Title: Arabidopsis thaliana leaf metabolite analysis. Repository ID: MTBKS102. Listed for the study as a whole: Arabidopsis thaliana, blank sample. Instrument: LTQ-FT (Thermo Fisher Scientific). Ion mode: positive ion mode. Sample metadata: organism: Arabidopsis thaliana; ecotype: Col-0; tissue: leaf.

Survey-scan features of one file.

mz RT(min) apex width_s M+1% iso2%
311.001 56.52 1.4e4 16 - -
307.996 56.54 4.7e3 11 - -
311.995 56.57 2.6e4 14 - -
821.407 56.57 7.6e3 8 - -
648.241 56.57 6.2e3 8 - -
609.264 56.59 2.6e4 24 - -
608.269 56.59 1.1e4 8 - -
269.948 56.59 8.2e3 8 - -
280.006 56.59 5.6e3 5 - -
1125.685 56.60 9.5e3 7 - -
1001.890 56.60 6.2e3 7 - -
626.346 56.62 7.0e3 8 - -
1139.600 56.63 5.5e3 4 - -
811.920 56.68 4.2e4 46 - -
1104.708 56.68 1.5e4 9 - -
1102.647 56.68 1.2e4 8 - -
829.893 56.70 2.0e4 35 - -
609.370 56.70 3.3e3 9 - -
553.262 56.72 4.3e4 24 79 -
810.388 56.72 2.6e4 15 - -
610.268 56.72 1.3e4 17 - -
812.424 56.72 1.1e4 27 - -
821.407 56.76 8.9e3 13 - -
830.396 56.79 1.0e4 19 - -
818.914 56.83 1.7e4 43 - -
609.250 56.84 6.8e3 9 - -
808.408 56.87 1.2e4 9 - -
1139.596 56.88 5.4e3 10 - -
1125.685 56.90 1.6e4 10 - -
309.999 56.95 4.6e4 4 - -
